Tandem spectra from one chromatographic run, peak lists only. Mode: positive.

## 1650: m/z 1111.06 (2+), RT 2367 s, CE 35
# m/z	intensidade (%)
1093.80	100
1055.03	37
1092.48	34
1046.58	30
1093.18	26
1094.59	24
1075.55	17
1097.34	16
1088.86	15
990.34	15
645.18	14
1061.70	13
1054.16	11
1047.60	11

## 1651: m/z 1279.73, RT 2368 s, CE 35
# m/z	intensidade (%)
712.67	100
1261.65	61
1020.73	53
1133.64	41
1262.52	39
970.50	29
1260.43	27
1234.42	26
1116.11	26
1116.77	25
841.54	24
890.31	24
695.56	22
823.26	21

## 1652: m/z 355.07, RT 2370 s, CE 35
# m/z	intensidade (%)
267.00	100
336.90	49
284.85	15
337.93	6
327.16	5
311.07	5
313.99	4
355.05	4
291.13	3
339.07	3
335.34	3
260.92	3
269.05	3
310.35	2

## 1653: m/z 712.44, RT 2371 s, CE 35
# m/z	intensidade (%)
694.06	100
675.98	35
695.04	28
453.18	25
566.34	19
598.01	18
693.40	16
692.16	15
652.98	15
340.31	13
549.47	13
667.09	12
598.95	12
575.86	11

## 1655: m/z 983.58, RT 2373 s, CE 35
# m/z	intensidade (%)
625.21	100
496.13	67
965.65	60
738.19	37
397.12	25
964.82	23
868.64	16
939.25	12
966.71	11
468.11	10
946.73	9
720.38	9
846.80	8
837.46	8

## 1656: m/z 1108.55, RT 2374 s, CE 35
# m/z	intensidade (%)
1091.69	100
1090.64	73
644.47	53
1089.83	40
937.28	28
627.29	25
763.39	24
882.55	23
1073.76	18
1080.71	17
781.45	17
1075.71	17
823.62	17
1063.76	15

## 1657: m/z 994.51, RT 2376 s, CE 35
# m/z	intensidade (%)
976.37	100
977.37	65
966.67	30
950.43	20
959.63	17
879.71	16
957.89	16
958.63	16
949.38	11
975.35	11
530.41	9
872.03	9
739.41	8
863.36	8

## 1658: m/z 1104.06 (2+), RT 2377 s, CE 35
# m/z	intensidade (%)
1086.42	100
1085.47	67
1087.29	51
1047.90	50
1090.03	40
1038.99	36
990.14	35
1054.50	33
1081.52	30
1047.01	28
967.75	22
1030.28	20
940.61	20
931.86	19

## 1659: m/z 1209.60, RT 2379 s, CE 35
# m/z	intensidade (%)
1191.71	100
1165.77	48
1192.70	41
1190.95	28
1181.39	21
1165.10	15
1173.46	15
1174.71	13
1177.58	10
1148.76	8
1147.72	8
1108.53	7
882.42	7
1156.45	7

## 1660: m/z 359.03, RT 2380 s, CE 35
# m/z	intensidade (%)
341.08	100
340.35	32
175.14	22
342.21	20
324.23	16
211.98	10
229.03	10
315.04	9
358.86	9
339.01	7
331.17	7
322.98	6
243.14	6
330.27	6

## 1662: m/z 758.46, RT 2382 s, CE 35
# m/z	intensidade (%)
627.41	100
740.43	90
498.41	67
609.37	64
739.64	41
480.26	35
722.29	35
741.39	30
470.31	22
497.77	21
714.23	19
538.06	19
409.18	16
599.36	16

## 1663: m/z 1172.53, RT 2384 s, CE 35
# m/z	intensidade (%)
1154.76	100
1154.02	69
1153.35	54
926.61	52
811.71	45
1136.67	39
780.33	29
474.45	27
897.19	27
1132.54	24
705.19	22
359.31	22
1112.19	20
522.28	20

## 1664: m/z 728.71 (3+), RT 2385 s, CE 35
# m/z	intensidade (%)
971.79	100
915.37	95
710.13	82
711.22	58
717.50	37
800.74	36
621.86	25
694.35	22
684.30	21
691.17	20
709.18	16
692.14	16
614.06	14
707.88	13

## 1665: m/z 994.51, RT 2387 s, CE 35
# m/z	intensidade (%)
976.80	100
976.14	88
977.61	60
966.61	49
958.68	27
879.79	24
975.38	23
950.57	22
957.92	19
857.74	16
949.75	13
959.72	12
967.78	12
880.66	11

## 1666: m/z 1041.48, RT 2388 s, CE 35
# m/z	intensidade (%)
1023.55	100
811.42	35
1022.45	31
1024.79	29
1004.86	19
1005.52	18
918.59	14
1011.30	13
926.69	13
474.37	12
1009.63	10
1014.66	10
1013.59	9
904.89	9

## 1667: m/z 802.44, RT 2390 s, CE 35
# m/z	intensidade (%)
784.34	100
765.90	26
783.48	21
359.24	20
688.03	20
782.12	19
474.49	17
785.62	13
679.86	12
756.03	11
758.09	10
665.96	10
768.08	9
738.51	8

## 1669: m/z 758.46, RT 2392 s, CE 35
# m/z	intensidade (%)
740.17	100
627.33	52
741.42	42
498.31	41
722.25	32
609.41	24
480.19	21
538.15	19
714.71	17
644.06	16
698.69	14
739.28	13
635.95	12
738.19	12

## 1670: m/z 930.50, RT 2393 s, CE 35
# m/z	intensidade (%)
912.89	100
913.72	97
912.03	50
815.91	15
883.92	14
893.87	13
909.76	11
807.91	9
897.91	8
793.89	8
885.98	8
908.36	7
915.12	6
910.99	6

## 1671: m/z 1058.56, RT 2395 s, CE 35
# m/z	intensidade (%)
1041.63	100
1040.54	87
1039.71	27
1025.55	9
944.13	8
1022.19	7
964.88	7
1024.39	6
1043.95	6
1031.84	6
1045.72	6
935.74	5
921.96	5
945.66	5

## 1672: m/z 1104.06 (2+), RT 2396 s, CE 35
# m/z	intensidade (%)
1086.55	100
1085.42	93
1047.45	64
1090.21	52
1081.42	48
1087.34	43
1039.29	31
1082.14	30
973.78	29
989.83	29
1054.66	26
1031.21	21
980.99	21
949.12	20

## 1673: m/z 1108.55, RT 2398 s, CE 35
# m/z	intensidade (%)
1091.76	100
1089.97	74
644.39	64
1090.77	61
1076.34	33
627.16	33
1071.84	30
882.35	28
1080.79	27
1073.61	26
993.92	25
1063.27	24
823.49	23
937.68	21

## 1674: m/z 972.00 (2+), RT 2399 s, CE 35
# m/z	intensidade (%)
953.57	100
954.51	87
857.91	37
1243.89	33
848.93	29
800.41	27
896.95	26
1242.81	26
930.44	23
907.39	23
935.78	22
731.55	21
1058.70	20
1171.60	19

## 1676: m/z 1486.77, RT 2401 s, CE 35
# m/z	intensidade (%)
1422.76	100
1423.79	58
1469.84	9
1405.78	6
1054.69	6
1468.80	5
1118.65	4
1406.73	2
1055.73	2
1470.83	2
1404.80	2

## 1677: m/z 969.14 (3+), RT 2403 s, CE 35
# m/z	intensidade (%)
951.20	100
1418.56	99
743.86	87
550.30	79
1121.81	52
950.20	51
1178.07	49
744.52	47
1178.71	41
846.88	34
663.18	34
1486.99	33
833.00	31
1010.22	31

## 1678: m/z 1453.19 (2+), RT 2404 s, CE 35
# m/z	intensidade (%)
1486.79	100
1420.71	39
1487.84	33
1401.68	31
1422.85	29
1345.99	27
1418.75	25
1233.70	22
1557.69	21
1400.66	16
1402.76	15
1384.71	15
1382.45	14
1346.61	12

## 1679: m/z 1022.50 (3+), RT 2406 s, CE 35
# m/z	intensidade (%)
1170.92	100
1057.83	86
1279.94	66
951.56	63
725.34	60
1114.34	55
838.40	48
1058.64	47
952.49	40
1004.96	36
1005.59	35
1105.71	32
1171.87	29
726.37	29

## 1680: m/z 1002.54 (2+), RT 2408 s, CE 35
# m/z	intensidade (%)
984.23	100
1488.83	90
927.25	85
935.95	51
918.34	40
1470.79	36
1401.79	32
515.39	31
1489.97	30
879.46	26
870.54	23
985.12	22
969.82	22
936.71	21

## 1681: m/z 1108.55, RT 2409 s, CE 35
# m/z	intensidade (%)
1090.60	100
1091.55	90
1089.92	59
644.14	46
1075.70	31
1072.63	24
882.28	24
1071.85	22
1089.09	21
1087.84	20
627.28	19
1061.78	16
1086.63	15
1073.53	15

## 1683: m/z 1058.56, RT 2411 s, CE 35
# m/z	intensidade (%)
1041.54	100
1040.61	65
1039.81	24
1023.69	6
964.70	6
943.88	6
1030.00	5
947.49	4
1021.95	4
921.99	4
945.72	4
1022.74	4
992.58	4
970.49	4

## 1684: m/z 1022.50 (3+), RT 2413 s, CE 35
# m/z	intensidade (%)
1003.98	100
1170.91	74
951.57	65
725.32	57
1058.24	53
1004.86	53
1114.65	43
1057.59	41
838.41	41
1105.51	30
990.44	28
1287.74	27
958.79	26
1048.90	25

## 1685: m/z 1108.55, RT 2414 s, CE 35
# m/z	intensidade (%)
1091.10	100
1090.22	89
1089.39	65
644.20	59
882.51	37
993.76	33
1091.99	33
627.15	31
1073.71	23
1073.05	22
763.31	22
1080.48	21
1087.53	20
1055.44	19

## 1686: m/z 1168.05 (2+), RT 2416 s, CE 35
# m/z	intensidade (%)
1150.43	100
1149.38	75
1135.67	50
1739.09	49
1606.68	42
1738.39	39
597.31	36
1053.67	33
1123.59	30
1007.43	25
1328.56	24
579.16	22
979.59	19
1131.69	19

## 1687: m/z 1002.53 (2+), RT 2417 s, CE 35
# m/z	intensidade (%)
984.47	100
983.68	59
927.06	46
959.68	45
936.11	42
1488.81	39
970.54	32
985.44	31
888.09	26
980.61	24
918.20	24
969.66	23
1470.92	22
1489.93	20

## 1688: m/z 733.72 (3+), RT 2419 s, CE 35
# m/z	intensidade (%)
714.99	100
716.12	78
978.81	73
922.80	33
979.66	33
921.90	32
618.69	22
722.14	22
696.89	22
698.77	21
713.99	20
689.14	20
807.73	20
611.12	17

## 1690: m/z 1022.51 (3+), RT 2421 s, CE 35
# m/z	intensidade (%)
1057.65	100
1004.04	84
1170.79	81
725.41	70
989.99	66
951.61	61
838.48	58
1114.08	46
1003.40	36
1008.05	36
999.41	33
1004.70	31
1131.50	28
907.69	28

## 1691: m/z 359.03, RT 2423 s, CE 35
# m/z	intensidade (%)
341.06	100
340.31	32
342.13	16
175.12	13
315.04	13
324.22	10
338.97	10
358.96	9
229.02	8
322.99	7
212.16	6
331.14	5
243.18	5
245.14	5

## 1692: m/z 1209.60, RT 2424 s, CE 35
# m/z	intensidade (%)
1191.72	100
1165.66	46
1192.66	34
1191.02	23
1177.44	14
1181.73	12
1173.61	11
1174.49	10
1108.78	7
1147.55	6
1096.83	6
1168.59	5
1187.35	5
1078.52	5

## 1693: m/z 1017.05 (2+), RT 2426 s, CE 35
# m/z	intensidade (%)
985.26	100
984.55	82
998.68	27
959.30	23
976.13	15
812.56	15
976.87	13
845.28	10
927.07	10
758.44	9
999.90	9
844.64	9
932.50	8
927.97	7

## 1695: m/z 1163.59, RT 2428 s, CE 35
# m/z	intensidade (%)
1145.52	100
609.38	41
930.52	37
912.58	31
537.24	28
801.39	23
555.43	22
783.52	18
724.40	18
866.42	16
1144.67	16
1017.48	15
795.49	13
684.36	12

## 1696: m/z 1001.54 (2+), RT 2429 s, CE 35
# m/z	intensidade (%)
829.78	100
944.28	95
932.53	66
1045.63	54
1187.75	49
758.52	31
845.49	29
1188.80	28
1046.65	28
933.53	26
984.26	24
1070.60	21
983.41	21
1300.84	21

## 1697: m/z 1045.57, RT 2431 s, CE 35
# m/z	intensidade (%)
1027.57	100
1015.80	35
1028.64	34
1001.54	24
758.43	16
1009.50	11
741.54	10
1026.56	10
997.74	9
521.10	7
1024.87	7
1010.62	7
828.50	7
827.35	6

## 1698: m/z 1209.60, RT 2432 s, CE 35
# m/z	intensidade (%)
1191.65	100
1192.60	70
1165.74	42
1166.74	18
1193.61	18
1164.92	14
1181.62	11
1148.62	11
1173.91	9
1174.76	9
1175.63	9
1182.78	7
1108.53	7
1190.99	7

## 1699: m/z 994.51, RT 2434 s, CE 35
# m/z	intensidade (%)
976.65	100
977.58	70
966.69	32
975.90	22
958.61	18
950.53	16
959.59	14
881.60	12
966.07	11
739.45	10
530.23	10
949.61	7
932.86	6
948.87	6

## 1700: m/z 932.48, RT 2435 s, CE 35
# m/z	intensidade (%)
914.62	100
913.79	55
915.53	43
902.43	34
888.63	22
758.44	18
741.44	16
897.53	12
896.51	9
521.26	8
884.64	7
827.47	7
895.83	5
723.07	5

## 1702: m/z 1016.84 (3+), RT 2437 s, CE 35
# m/z	intensidade (%)
1170.79	100
1057.69	91
985.33	70
709.36	62
984.66	58
935.47	51
822.41	46
1114.06	45
1214.30	42
1105.30	33
1279.84	29
999.08	24
622.39	23
1114.73	20

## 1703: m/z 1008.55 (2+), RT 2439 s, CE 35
# m/z	intensidade (%)
951.34	100
836.58	56
1045.62	55
932.55	54
1201.72	48
837.21	47
971.60	37
758.45	25
1084.59	25
1046.68	24
845.57	22
990.85	22
1202.70	22
933.58	21

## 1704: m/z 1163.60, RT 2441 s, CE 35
# m/z	intensidade (%)
1145.57	100
609.40	53
930.44	36
1144.89	31
555.31	26
537.19	25
912.51	25
801.43	24
702.40	22
1127.35	21
866.55	18
795.49	18
1017.38	18
783.33	17

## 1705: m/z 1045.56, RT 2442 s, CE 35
# m/z	intensidade (%)
1027.68	100
1028.68	51
1027.05	45
1015.59	36
1001.77	26
758.50	17
1009.61	17
1001.01	13
997.70	13
981.09	12
741.35	11
981.81	11
1023.98	10
845.62	10

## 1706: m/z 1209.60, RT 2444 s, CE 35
# m/z	intensidade (%)
1191.50	100
1165.71	35
1192.62	34
1174.55	14
1165.03	12
1173.60	12
1181.29	9
1148.64	9
1181.92	7
1108.77	6
1147.62	5
745.24	4
1177.83	4
937.59	4

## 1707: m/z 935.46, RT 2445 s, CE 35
# m/z	intensidade (%)
917.56	100
916.62	76
918.53	46
376.21	29
907.57	27
898.74	18
890.62	16
820.77	15
813.01	13
904.71	13
359.02	11
900.40	11
905.87	10
902.50	9

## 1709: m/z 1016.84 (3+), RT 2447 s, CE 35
# m/z	intensidade (%)
984.87	100
1170.75	48
1057.69	45
1114.24	31
709.35	28
999.07	26
985.75	24
935.50	22
959.42	19
1214.20	17
822.51	15
622.41	14
1105.43	13
975.97	11

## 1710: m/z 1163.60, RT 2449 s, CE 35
# m/z	intensidade (%)
1145.63	100
609.49	47
930.38	37
537.19	31
999.45	30
795.42	25
555.29	21
783.38	21
1035.68	20
702.48	20
866.42	18
1017.48	16
724.38	16
801.52	15

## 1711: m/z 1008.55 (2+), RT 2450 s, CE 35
# m/z	intensidade (%)
951.34	100
836.80	73
1045.59	48
932.49	47
1201.74	47
971.60	39
991.21	29
758.48	22
845.45	22
990.61	21
989.79	20
933.64	19
1084.68	18
942.79	16

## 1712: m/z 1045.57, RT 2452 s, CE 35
# m/z	intensidade (%)
1027.84	100
1027.19	41
928.01	24
1028.80	19
1015.60	18
927.36	17
1001.83	14
972.11	13
981.75	12
715.72	11
981.00	9
972.98	9
998.68	8
1009.77	8

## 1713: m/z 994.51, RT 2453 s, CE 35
# m/z	intensidade (%)
976.62	100
977.66	59
966.44	44
975.75	39
958.57	19
879.73	16
959.63	16
881.32	14
768.44	12
950.63	12
948.78	10
957.86	9
932.21	9
973.07	8

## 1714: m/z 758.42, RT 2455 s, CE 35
# m/z	intensidade (%)
740.50	100
739.84	58
741.53	57
714.62	37
721.95	28
664.02	23
636.09	20
698.45	18
644.02	17
627.55	17
480.27	17
713.84	16
720.07	15
665.07	14

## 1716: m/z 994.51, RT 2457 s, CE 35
# m/z	intensidade (%)
976.48	100
977.48	83
966.58	41
975.79	32
949.94	19
959.69	16
950.79	16
958.71	15
881.40	14
739.31	10
879.77	10
932.37	9
858.03	8
963.69	8

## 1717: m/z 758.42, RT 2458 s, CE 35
# m/z	intensidade (%)
740.24	100
741.32	46
739.37	24
714.50	19
722.24	17
723.27	13
643.93	12
712.02	12
698.73	12
737.93	10
627.45	10
609.26	9
498.21	9
635.69	9

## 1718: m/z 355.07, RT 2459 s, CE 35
# m/z	intensidade (%)
267.05	100
337.06	38
336.34	13
284.96	13
310.96	5
327.08	5
339.00	4
338.15	4
326.28	4
318.99	4
354.94	3
335.04	3
313.92	3
233.04	2

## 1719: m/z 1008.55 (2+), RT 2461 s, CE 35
# m/z	intensidade (%)
951.27	100
836.56	72
932.56	61
971.47	55
1045.65	54
1201.78	53
837.34	42
991.02	38
952.19	35
976.39	30
991.75	29
845.55	28
1046.67	27
758.50	27

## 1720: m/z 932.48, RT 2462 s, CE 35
# m/z	intensidade (%)
914.55	100
913.66	40
915.69	21
902.49	21
922.88	14
888.49	13
895.75	12
809.91	11
741.48	10
817.81	10
896.47	8
884.69	7
897.55	6
521.18	6

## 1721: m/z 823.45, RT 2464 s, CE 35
# m/z	intensidade (%)
805.58	100
804.75	53
795.34	43
708.92	27
376.24	26
806.52	22
787.45	19
804.08	17
777.12	15
686.56	13
786.69	13
710.22	12
779.45	11
700.87	11

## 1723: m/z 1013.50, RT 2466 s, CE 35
# m/z	intensidade (%)
995.60	100
994.56	53
720.30	47
704.34	35
496.29	34
737.48	32
609.31	32
849.39	23
996.71	23
867.33	19
977.00	16
686.43	15
899.05	15
981.21	15

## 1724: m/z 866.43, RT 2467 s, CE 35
# m/z	intensidade (%)
848.54	100
847.90	27
847.25	26
829.94	11
751.81	11
802.62	10
856.68	7
609.48	7
846.07	6
821.72	6
803.79	6
793.07	6
819.93	6
627.22	6

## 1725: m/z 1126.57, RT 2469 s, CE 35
# m/z	intensidade (%)
1108.59	100
1107.74	95
1105.64	16
1109.80	16
1104.20	15
1004.09	15
1097.38	14
495.70	13
990.90	13
866.64	13
1105.02	12
1114.10	11
1090.29	10
1066.69	10

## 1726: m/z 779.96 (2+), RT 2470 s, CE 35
# m/z	intensidade (%)
762.29	100
761.31	75
932.50	42
758.64	32
744.13	25
514.33	24
658.03	23
1045.59	22
664.43	21
666.41	19
627.42	18
771.15	17
665.52	17
1163.61	16

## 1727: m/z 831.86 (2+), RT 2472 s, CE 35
# m/z	intensidade (%)
813.17	100
814.13	95
717.56	37
1353.67	30
787.89	27
695.07	24
818.24	23
804.63	23
716.58	23
784.87	22
795.15	21
822.26	20
796.14	19
708.91	18

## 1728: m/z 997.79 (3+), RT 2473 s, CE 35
# m/z	intensidade (%)
1163.63	100
914.52	87
979.58	73
1431.71	41
780.27	40
1164.66	40
978.79	35
980.69	35
883.08	22
976.74	21
797.18	21
905.61	20
1276.51	19
781.33	18

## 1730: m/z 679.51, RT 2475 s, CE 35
# m/z	intensidade (%)
661.71	100
661.05	51
435.29	26
564.91	13
659.10	8
585.04	8
453.49	8
452.43	8
660.28	8
643.65	8
209.20	7
642.87	7
336.36	7
586.12	6

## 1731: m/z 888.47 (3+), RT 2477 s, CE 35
# m/z	intensidade (%)
1008.91	100
870.93	64
876.80	64
1065.88	53
1115.96	48
1201.46	40
951.43	39
869.86	33
1172.96	30
1065.13	27
758.53	16
836.89	14
601.49	13
1045.63	12

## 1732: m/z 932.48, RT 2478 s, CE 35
# m/z	intensidade (%)
914.58	100
913.74	52
915.56	27
902.59	18
758.46	14
888.48	13
884.64	13
913.05	11
916.91	10
741.41	9
817.90	9
922.51	9
911.91	9
872.61	7

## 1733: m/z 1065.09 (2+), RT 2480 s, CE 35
# m/z	intensidade (%)
951.35	100
1045.68	53
1047.81	47
932.61	46
836.61	40
1046.80	40
1201.81	36
837.28	32
1202.73	19
845.45	18
1198.66	17
933.58	16
758.54	15
1197.62	15

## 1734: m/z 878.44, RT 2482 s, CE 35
# m/z	intensidade (%)
859.76	100
860.41	86
861.38	60
850.49	44
764.28	32
765.46	28
818.86	25
763.51	23
832.06	22
833.72	20
755.85	17
842.10	17
858.40	15
866.46	13

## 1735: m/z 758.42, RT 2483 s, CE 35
# m/z	intensidade (%)
740.62	100
739.83	73
741.51	25
748.76	24
650.86	18
714.38	18
641.83	18
722.03	17
749.52	14
698.53	14
643.98	13
735.69	13
737.95	12
651.57	12

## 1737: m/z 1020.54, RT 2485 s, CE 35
# m/z	intensidade (%)
1003.55	100
1002.83	23
744.33	14
857.52	13
743.40	12
649.44	11
536.34	10
874.39	10
985.57	9
407.35	8
761.33	8
614.25	8
597.28	8
856.47	7

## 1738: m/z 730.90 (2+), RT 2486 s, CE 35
# m/z	intensidade (%)
1020.62	100
536.28	39
623.95	34
778.50	32
906.54	29
1133.71	25
713.11	23
1314.66	22
407.30	19
649.33	19
712.21	18
1201.46	12
1054.47	12
683.56	11

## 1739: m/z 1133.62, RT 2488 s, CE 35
# m/z	intensidade (%)
1115.88	100
1116.83	59
857.52	58
856.51	57
970.54	54
649.45	38
874.32	34
727.39	34
518.44	34
1114.82	32
839.58	31
614.35	30
726.49	30
485.28	29

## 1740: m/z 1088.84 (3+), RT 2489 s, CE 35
# m/z	intensidade (%)
1333.45	100
1071.36	54
1016.36	52
1251.87	48
1454.35	40
1187.09	36
1035.99	33
1187.90	30
1334.27	28
1397.58	27
1194.79	27
933.51	26
1013.37	25
1070.55	24

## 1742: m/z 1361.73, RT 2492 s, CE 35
# m/z	intensidade (%)
1344.78	100
1246.67	98
1343.79	74
1342.80	56
1085.52	43
1102.50	34
1317.24	32
1323.56	31
1340.69	25
1325.62	25
1331.77	25
955.48	21
938.50	21
842.67	21

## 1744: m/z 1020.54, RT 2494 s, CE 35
# m/z	intensidade (%)
1003.56	100
1002.56	18
857.53	13
744.36	11
1001.68	11
778.45	9
985.55	9
597.29	9
761.39	9
874.38	8
743.51	8
649.51	8
536.43	7
614.28	6

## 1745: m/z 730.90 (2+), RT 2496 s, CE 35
# m/z	intensidade (%)
1020.55	100
712.70	54
713.60	52
1021.59	43
624.12	40
536.28	38
1133.62	34
649.34	28
617.04	26
778.48	26
906.51	26
1314.50	26
407.27	22
1315.65	19

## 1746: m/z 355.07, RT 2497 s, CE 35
# m/z	intensidade (%)
267.01	100
337.05	51
336.32	14
338.09	10
285.10	10
311.04	6
339.03	5
327.17	4
310.30	4
226.13	4
319.01	4
326.47	3
354.87	3
295.90	3

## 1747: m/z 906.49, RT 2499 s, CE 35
# m/z	intensidade (%)
889.61	100
888.66	46
888.00	31
896.66	13
791.97	12
887.20	9
870.61	8
869.99	8
847.88	7
862.37	6
876.95	6
811.79	5
649.61	5
813.00	5

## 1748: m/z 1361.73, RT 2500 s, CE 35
# m/z	intensidade (%)
1342.64	100
1343.72	97
1344.74	85
1246.64	66
1339.63	40
1349.27	34
1325.99	30
1331.04	29
1102.35	28
1340.58	27
1332.14	27
1170.11	26
1346.30	25
1341.76	25

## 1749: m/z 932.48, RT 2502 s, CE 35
# m/z	intensidade (%)
914.57	100
913.59	50
915.59	21
902.50	21
895.81	15
888.65	15
818.00	11
758.48	10
910.00	9
796.00	9
809.63	9
896.61	8
911.88	8
741.17	7

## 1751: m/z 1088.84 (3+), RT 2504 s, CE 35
# m/z	intensidade (%)
1333.56	100
1016.28	80
1071.65	66
1252.07	62
1454.47	62
1070.82	52
1036.21	47
1072.84	38
1194.77	38
1187.90	36
1187.08	31
1518.99	29
1013.08	27
1234.47	27

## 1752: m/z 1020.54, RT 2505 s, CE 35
# m/z	intensidade (%)
1003.56	100
1002.46	27
1001.49	20
744.27	12
905.78	11
614.27	10
874.46	10
649.32	9
778.42	8
856.82	8
597.24	8
985.08	8
983.93	7
726.34	7

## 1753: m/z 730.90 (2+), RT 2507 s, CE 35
# m/z	intensidade (%)
1020.67	100
712.72	89
713.54	55
536.42	41
711.90	40
906.57	35
623.88	33
1054.51	30
778.56	27
694.95	27
1314.71	26
1133.76	25
616.98	25
636.94	24

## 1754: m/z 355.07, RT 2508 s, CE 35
# m/z	intensidade (%)
266.93	100
337.08	47
284.96	13
336.31	12
338.05	12
309.11	6
311.04	5
355.03	5
339.04	4
310.30	4
226.00	3
327.07	3
318.90	3
334.99	2

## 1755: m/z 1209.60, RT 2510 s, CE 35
# m/z	intensidade (%)
1191.57	100
1192.64	30
1165.77	25
1165.05	10
1174.92	8
1174.00	8
1181.63	8
1094.71	7
1177.03	6
1108.74	6
1168.49	6
1148.68	5
1190.26	5
1102.60	4

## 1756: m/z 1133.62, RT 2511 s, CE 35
# m/z	intensidade (%)
1115.54	100
1114.71	95
874.53	41
857.12	31
1116.31	30
614.23	30
727.38	30
987.58	30
1105.18	30
726.53	30
1070.96	28
970.24	26
1071.66	26
1096.31	26

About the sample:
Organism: Homo sapiens
Mass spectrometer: Thermo LTQ XL
Study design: In-gel proteomic characterization of pooled exercise-induced sweat to deepen coverage of the sweat protein content. Pooled sweat was separated on two SDS-PAGE gels with different loading (peptide-based vs protein-based), and gel slices were analysed.
Sample: method: gel loaded with 175ug_Peptide; fraction: gel slice 11; treatment: exercise on treadmill; material: sweat; chromatography: Reversed phase; Easy-Spray PepMap 50µm x 150µm, 100Å, 2µm
Data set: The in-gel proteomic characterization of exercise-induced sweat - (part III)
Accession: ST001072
